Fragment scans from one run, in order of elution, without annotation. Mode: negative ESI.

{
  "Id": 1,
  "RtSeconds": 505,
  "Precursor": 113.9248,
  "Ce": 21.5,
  "x": [113.9248, 97.9298, 94.0682, 69.9975, 68.9942],
  "int": [100, 11, 2, 68, 73]
}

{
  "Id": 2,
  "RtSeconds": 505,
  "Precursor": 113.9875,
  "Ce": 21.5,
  "x": [113.9876, 97.9300, 69.9976, 68.9942, 68.9012, 68.8971],
  "int": [19, 14, 83, 100, 13, 70]
}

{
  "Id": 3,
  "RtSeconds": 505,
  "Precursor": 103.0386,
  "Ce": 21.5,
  "x": [103.0384, 100.9243, 68.9253, 68.9212, 57.0330],
  "int": [11, 36, 100, 27, 26]
}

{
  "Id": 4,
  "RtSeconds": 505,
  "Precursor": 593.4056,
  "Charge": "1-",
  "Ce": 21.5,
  "x": [420.7957, 200.9141, 166.7993, 146.0871, 60.0227],
  "int": [100, 77, 84, 80, 83]
}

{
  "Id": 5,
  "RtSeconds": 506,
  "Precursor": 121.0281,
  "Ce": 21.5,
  "x": [121.0281, 110.9074, 94.0289, 68.9978, 62.9056],
  "int": [99, 4, 5, 100, 4]
}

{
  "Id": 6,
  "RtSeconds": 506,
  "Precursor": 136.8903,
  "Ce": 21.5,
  "x": [136.8905, 132.1751, 93.0441, 93.0330, 69.9116],
  "int": [100, 6, 10, 23, 52]
}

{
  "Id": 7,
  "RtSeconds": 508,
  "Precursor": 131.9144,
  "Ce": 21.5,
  "x": [115.9193, 100.9322, 100.9250, 99.9244, 70.9708],
  "int": [100, 5, 2, 24, 10]
}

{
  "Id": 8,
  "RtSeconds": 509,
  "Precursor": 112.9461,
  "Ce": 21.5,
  "x": [68.9942],
  "int": [100]
}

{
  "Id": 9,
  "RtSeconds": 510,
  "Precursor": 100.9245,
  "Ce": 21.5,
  "x": [100.9245, 71.1036],
  "int": [100, 4]
}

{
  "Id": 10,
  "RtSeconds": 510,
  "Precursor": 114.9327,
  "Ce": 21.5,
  "x": [114.9327, 99.9243, 97.9298, 79.0782, 68.9942],
  "int": [100, 69, 9, 3, 33]
}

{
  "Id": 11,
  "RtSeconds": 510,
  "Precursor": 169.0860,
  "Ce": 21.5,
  "x": [169.0861, 125.0960, 125.0596, 113.0762, 61.0928],
  "int": [52, 100, 13, 12, 11]
}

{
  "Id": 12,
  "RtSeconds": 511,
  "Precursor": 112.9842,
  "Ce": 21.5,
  "x": [112.9842, 68.9942],
  "int": [10, 100]
}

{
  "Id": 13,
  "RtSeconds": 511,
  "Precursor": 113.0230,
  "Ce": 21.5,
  "x": [68.9942],
  "int": [100]
}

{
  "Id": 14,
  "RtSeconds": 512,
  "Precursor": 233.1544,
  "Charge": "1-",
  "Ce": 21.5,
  "x": [233.1543, 201.7975, 188.9421, 144.9500, 83.0485, 75.0011],
  "int": [100, 2, 4, 2, 2, 2]
}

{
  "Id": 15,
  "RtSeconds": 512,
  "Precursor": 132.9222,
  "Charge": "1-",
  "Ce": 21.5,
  "x": [132.9222, 116.9196, 115.9193, 100.9322],
  "int": [19, 5, 100, 6]
}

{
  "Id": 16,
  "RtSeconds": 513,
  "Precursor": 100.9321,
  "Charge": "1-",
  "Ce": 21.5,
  "x": [100.9321, 83.9290, 71.1038],
  "int": [100, 1, 4]
}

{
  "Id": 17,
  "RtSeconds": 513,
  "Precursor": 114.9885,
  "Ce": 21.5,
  "x": [99.9243, 97.9298, 68.9942],
  "int": [100, 11, 30]
}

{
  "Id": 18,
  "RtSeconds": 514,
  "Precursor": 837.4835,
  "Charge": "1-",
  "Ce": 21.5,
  "x": [837.4828, 490.9612, 263.9401, 179.9981, 125.8537, 93.0562],
  "int": [100, 2, 2, 2, 2, 5]
}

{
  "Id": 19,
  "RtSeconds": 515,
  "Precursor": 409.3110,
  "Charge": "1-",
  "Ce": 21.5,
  "x": [409.3110, 313.9475, 152.9945],
  "int": [100, 1, 1]
}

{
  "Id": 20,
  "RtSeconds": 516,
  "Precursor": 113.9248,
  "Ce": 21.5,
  "x": [113.9249, 104.9641, 103.0355, 99.9496, 97.9299, 69.9976, 68.9942, 59.0487],
  "int": [100, 2, 2, 2, 13, 58, 65, 2]
}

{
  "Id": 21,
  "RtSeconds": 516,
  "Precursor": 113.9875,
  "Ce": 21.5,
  "x": [113.9871, 97.9299, 75.9501, 69.9976, 68.9942, 68.9013, 68.8971, 66.9152],
  "int": [21, 15, 3, 79, 100, 24, 63, 3]
}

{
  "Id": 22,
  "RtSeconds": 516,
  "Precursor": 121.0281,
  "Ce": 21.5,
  "x": [121.0281, 108.4065, 103.4130, 99.6886, 81.2367, 71.1187, 71.1147, 58.7575, 56.1902],
  "int": [100, 5, 4, 4, 4, 11, 15, 4, 4]
}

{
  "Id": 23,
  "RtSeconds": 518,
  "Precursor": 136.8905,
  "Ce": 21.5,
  "x": [136.8904, 93.0445, 93.0330],
  "int": [100, 11, 17]
}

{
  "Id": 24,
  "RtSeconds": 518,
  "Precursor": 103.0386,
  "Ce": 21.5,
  "x": [103.0387, 100.9246, 99.9241, 59.0486, 57.0330],
  "int": [29, 100, 16, 21, 54]
}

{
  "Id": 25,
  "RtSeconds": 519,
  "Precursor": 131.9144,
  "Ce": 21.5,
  "x": [115.9193, 100.9318, 99.9242, 69.5088, 69.5045],
  "int": [100, 4, 21, 4, 16]
}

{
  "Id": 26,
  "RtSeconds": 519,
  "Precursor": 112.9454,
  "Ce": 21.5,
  "x": [68.9942],
  "int": [100]
}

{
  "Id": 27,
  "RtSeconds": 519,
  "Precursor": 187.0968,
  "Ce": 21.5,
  "x": [187.0968, 159.8930, 158.8916, 143.8984, 142.9278, 142.8967, 125.0959, 113.9248, 104.9369, 99.9240, 98.9376, 97.9298, 84.9557, 84.9369, 79.9273],
  "int": [100, 19, 21, 14, 12, 23, 38, 31, 6, 16, 16, 16, 7, 6, 5]
}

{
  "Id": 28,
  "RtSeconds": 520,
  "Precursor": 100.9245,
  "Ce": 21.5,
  "x": [100.9245, 71.1032, 51.9730, 50.9572],
  "int": [100, 2, 1, 1]
}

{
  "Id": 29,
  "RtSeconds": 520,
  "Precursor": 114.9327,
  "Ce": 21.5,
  "x": [114.9327, 99.9243, 97.9297, 68.9942],
  "int": [100, 68, 9, 27]
}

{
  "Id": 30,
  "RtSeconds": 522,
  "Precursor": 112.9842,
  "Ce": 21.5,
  "x": [112.9842, 68.9942],
  "int": [11, 100]
}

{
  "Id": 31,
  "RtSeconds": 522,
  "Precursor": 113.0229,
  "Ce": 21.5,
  "x": [68.9942],
  "int": [100]
}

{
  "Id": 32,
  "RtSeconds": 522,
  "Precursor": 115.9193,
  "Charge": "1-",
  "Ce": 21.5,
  "x": [115.9193, 99.9242, 70.1164],
  "int": [100, 10, 3]
}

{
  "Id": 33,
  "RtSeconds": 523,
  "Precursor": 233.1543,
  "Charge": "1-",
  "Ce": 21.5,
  "x": [233.1544, 219.1750, 219.1563, 188.9405, 143.1874, 69.0298],
  "int": [100, 3, 4, 3, 2, 2]
}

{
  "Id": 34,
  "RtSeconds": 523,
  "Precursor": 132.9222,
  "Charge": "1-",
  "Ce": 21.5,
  "x": [132.9222, 116.9198, 115.9193, 100.9321],
  "int": [21, 4, 100, 5]
}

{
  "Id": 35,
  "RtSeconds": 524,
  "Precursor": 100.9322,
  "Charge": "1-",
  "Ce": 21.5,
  "x": [100.9321, 83.9293, 79.0366, 71.1031],
  "int": [100, 1, 1, 4]
}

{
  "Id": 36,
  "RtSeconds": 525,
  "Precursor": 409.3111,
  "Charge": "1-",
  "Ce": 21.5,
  "x": [409.4239, 409.4017, 409.3111, 409.1981],
  "int": [1, 1, 100, 1]
}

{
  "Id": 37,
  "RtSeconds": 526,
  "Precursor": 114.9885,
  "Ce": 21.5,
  "x": [99.9243, 97.9301, 83.9165, 71.0482, 68.9942, 66.9598, 61.9559],
  "int": [100, 15, 2, 3, 23, 3, 2]
}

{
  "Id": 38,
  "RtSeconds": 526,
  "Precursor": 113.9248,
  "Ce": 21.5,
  "x": [113.9248, 97.9301, 69.9976, 68.9942, 59.0558],
  "int": [100, 10, 52, 63, 2]
}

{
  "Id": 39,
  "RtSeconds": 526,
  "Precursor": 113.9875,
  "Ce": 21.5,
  "x": [113.9876, 97.9297, 70.9380, 69.9976, 68.9942, 57.0650],
  "int": [23, 21, 17, 93, 100, 3]
}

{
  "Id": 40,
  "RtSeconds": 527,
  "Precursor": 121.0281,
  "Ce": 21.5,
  "x": [121.0282, 76.0590],
  "int": [100, 4]
}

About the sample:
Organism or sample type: Solanum lycopersicum
Instrument: Thermo Q Exactive Plus Orbitrap
Study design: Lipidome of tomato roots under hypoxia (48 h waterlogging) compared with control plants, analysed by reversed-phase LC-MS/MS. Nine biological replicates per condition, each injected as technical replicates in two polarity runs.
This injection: treatment: control (no waterlogging); material: roots; method: C30 reversed phase, negative mode; extract: isopropanol/chloroform/methanol lipid extraction; strain: Moneymaker
Study: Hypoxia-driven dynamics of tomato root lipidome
